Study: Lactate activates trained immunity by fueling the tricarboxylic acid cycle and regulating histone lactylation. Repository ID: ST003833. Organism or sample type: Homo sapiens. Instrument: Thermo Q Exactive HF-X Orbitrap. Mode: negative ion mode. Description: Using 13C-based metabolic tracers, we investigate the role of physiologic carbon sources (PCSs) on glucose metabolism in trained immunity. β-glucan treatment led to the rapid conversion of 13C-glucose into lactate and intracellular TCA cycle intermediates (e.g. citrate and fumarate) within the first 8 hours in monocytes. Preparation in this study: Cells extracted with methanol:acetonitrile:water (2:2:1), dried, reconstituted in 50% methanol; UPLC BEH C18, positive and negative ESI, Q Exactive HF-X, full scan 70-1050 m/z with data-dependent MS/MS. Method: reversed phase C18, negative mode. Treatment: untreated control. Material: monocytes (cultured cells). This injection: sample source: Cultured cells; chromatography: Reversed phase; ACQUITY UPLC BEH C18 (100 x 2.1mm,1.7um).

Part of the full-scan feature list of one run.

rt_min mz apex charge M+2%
10.14 937.491 1.3e4 - -
10.14 871.561 8.4e3 - -
10.17 718.436 1.9e4 - -
10.17 802.457 1.3e4 - -
10.20 768.538 3.0e4 - -
10.20 880.604 3.0e4 - -
10.20 724.409 3.0e4 - -
10.20 690.562 2.8e4 - -
10.20 755.529 2.4e4 - -
10.20 930.540 2.1e4 1 -
10.20 918.504 2.1e4 - -
10.20 726.400 1.9e4 - -
10.20 788.442 1.6e4 - -
10.20 929.601 1.1e4 - -
10.23 793.508 3.0e4 1 -
10.23 660.354 2.8e4 - -
10.23 668.397 1.3e4 - -
10.26 803.529 3.0e4 - -
10.26 916.489 1.8e4 - -
10.26 930.589 1.8e4 1 -
10.26 822.462 1.7e4 - -
10.26 778.609 1.7e4 - -
10.26 810.571 1.6e4 - -
10.26 928.525 1.5e4 - -
10.26 1019.769 1.5e4 - -
10.26 824.548 1.3e4 - -
10.26 846.480 1.3e4 - -
10.29 763.582 2.8e4 - -
10.29 812.479 2.7e4 1 -
10.29 677.526 2.6e4 - -
10.29 848.478 2.6e4 1 -
10.29 864.474 2.6e4 - -
10.29 694.399 2.2e4 - -
10.29 821.558 2.2e4 - -
10.29 688.388 2.1e4 - -
10.29 1033.783 2.0e4 - -
10.29 982.531 1.9e4 - -
10.29 928.597 1.8e4 - -
10.29 746.429 1.7e4 - -
10.29 793.553 1.6e4 - -
10.29 974.567 1.6e4 - -
10.29 796.483 1.6e4 - -
10.29 662.371 1.6e4 - -
10.29 698.410 1.6e4 - -
10.29 760.447 1.5e4 - -
10.29 872.499 1.4e4 - -
10.29 888.487 1.4e4 - -
10.29 783.481 1.4e4 - -
10.29 744.451 1.4e4 - -
10.29 898.516 1.4e4 - -
10.29 816.472 1.3e4 - -
10.29 794.467 1.3e4 - -
10.32 708.414 3.0e4 1 -
10.32 912.530 2.2e4 1 -
10.32 742.436 1.6e4 - -
10.32 916.524 1.5e4 - -
10.32 768.453 1.2e4 - -
10.35 660.392 2.2e4 - -
10.35 674.410 2.2e4 - -
10.35 828.473 1.8e4 - -
10.35 759.491 1.7e4 - -
10.35 757.520 1.6e4 - -
10.35 902.546 1.6e4 - -
10.35 746.469 1.5e4 - -
10.35 792.523 1.5e4 - -
10.35 684.394 1.4e4 - -
10.35 940.562 1.4e4 - -
10.35 963.515 1.3e4 - -
10.35 683.429 9.2e3 - -
10.38 866.598 3.1e4 1 -
10.38 845.541 3.0e4 - -
10.38 780.523 2.8e4 - -
10.38 872.535 2.7e4 1 -
10.38 748.600 2.6e4 - -
10.38 746.133 2.6e4 - -
10.38 747.897 2.6e4 - -
10.38 760.518 2.6e4 - -
10.38 844.557 2.5e4 - -
10.38 821.539 2.4e4 - -
10.38 847.576 2.4e4 - -
10.38 670.376 2.3e4 - -
10.38 844.537 2.3e4 - -
10.38 754.213 2.2e4 - -
10.38 742.904 2.1e4 - -
10.38 748.453 2.1e4 - -
10.38 922.550 1.9e4 - -
10.38 806.632 1.9e4 - -
10.38 849.500 1.9e4 - -
10.38 810.533 1.7e4 - -
10.38 730.436 1.6e4 - -
10.38 764.584 1.5e4 - -
10.38 910.584 1.5e4 - -
10.38 947.520 1.3e4 - -
10.38 864.509 1.3e4 - -
10.38 890.545 1.3e4 - -
10.38 794.538 1.1e4 - -
10.38 918.593 1.1e4 - -
10.41 691.577 3.0e4 - -
10.41 896.535 2.1e4 - -
10.41 906.587 2.1e4 - -
10.41 842.538 1.8e4 - -
10.41 696.414 1.7e4 - -
10.41 662.409 9.2e3 - -
10.41 767.529 8.5e3 - -
10.45 732.452 2.5e4 - -
10.45 666.401 2.4e4 - -
10.45 806.504 2.2e4 1 -
10.45 680.420 2.1e4 - -
10.45 654.403 1.3e4 - -
10.45 933.539 1.2e4 - -
10.45 958.572 1.2e4 - -
10.47 740.441 2.3e4 - -
10.47 880.520 2.2e4 - -
10.47 775.516 1.6e4 - -
10.47 762.426 1.1e4 - -
10.48 864.545 2.1e4 1 -
10.48 868.577 1.1e4 - -
10.48 734.429 9.3e3 - -
10.48 806.466 8.3e3 - -
10.49 799.481 1.7e4 - -
10.49 761.082 8.3e3 - -
10.49 762.133 6.5e3 - -
10.50 762.449 1.7e4 - -
10.50 843.761 1.4e4 - -
10.50 898.513 7.8e3 - -
10.51 670.412 2.3e4 1 -
10.51 762.387 1.1e4 - -
10.51 931.522 9.0e3 - -
10.51 862.530 8.4e3 - -
10.51 794.468 7.8e3 - -
10.52 694.398 1.7e4 - -
10.52 762.588 1.3e4 - -
10.52 824.512 1.2e4 - -
10.52 877.667 1.1e4 - -
10.52 800.480 8.2e3 - -
10.52 738.439 6.7e3 - -
10.52 812.532 6.5e3 - -
10.52 804.472 6.2e3 - -
10.52 779.509 5.9e3 - -
10.53 762.566 3.0e4 1 -
10.53 653.557 2.1e4 1 -
10.53 808.554 1.4e4 - -
10.53 860.498 1.2e4 - -
10.53 782.467 8.3e3 - -
10.53 833.505 7.1e3 - -
10.53 891.528 6.8e3 - -
10.53 835.622 6.7e3 - -
10.53 762.135 6.6e3 - -
10.53 684.430 6.3e3 - -
10.55 680.419 2.6e4 1 -
10.55 692.419 2.2e4 1 -
10.55 640.545 1.9e4 - -
10.55 953.810 5.5e3 - -
10.55 896.598 5.3e3 - -
10.56 694.435 2.1e4 1 -
10.56 772.460 1.5e4 - -
10.56 744.451 7.6e3 - -
10.56 704.418 4.2e3 - -
10.57 707.563 1.8e4 - -
10.57 844.750 1.8e4 - -
10.57 846.520 1.7e4 1 -
10.57 688.424 1.4e4 1 -
10.57 897.574 1.1e4 - -
10.57 740.528 8.0e3 - -
10.57 757.726 5.7e3 - -
10.58 857.456 3.0e4 - -
10.58 791.493 2.2e4 - -
10.58 907.558 1.7e4 - -
10.58 756.735 1.5e4 - -
10.58 768.359 1.5e4 - -
10.58 858.472 1.4e4 - -
10.58 866.523 1.3e4 - -
10.58 852.261 1.2e4 - -
10.58 904.613 1.1e4 - -
10.58 763.952 8.2e3 - -
10.58 700.424 6.6e3 - -
10.58 761.566 6.6e3 - -
10.58 762.897 6.5e3 - -
10.58 857.426 6.5e3 - -
10.58 822.497 6.0e3 - -
10.58 867.603 5.9e3 - -
10.58 720.520 5.7e3 - -
10.59 719.471 2.5e4 1 -
10.59 689.559 2.3e4 1 -
10.59 678.403 2.0e4 - -
10.59 803.439 1.5e4 - -
10.59 850.118 1.5e4 1 -
10.59 784.482 1.1e4 1 -
10.59 809.559 1.0e4 - -
10.59 890.501 7.2e3 - -
10.59 844.579 7.0e3 - -
10.59 866.561 6.7e3 - -
10.59 662.406 6.0e3 - -
10.59 650.407 5.3e3 - -
10.61 752.457 9.9e3 - -
10.61 791.515 7.1e3 - -
10.61 733.487 5.4e3 - -
10.62 778.471 1.2e4 - -
10.62 848.883 1.2e4 - -
10.62 745.487 1.0e4 - -
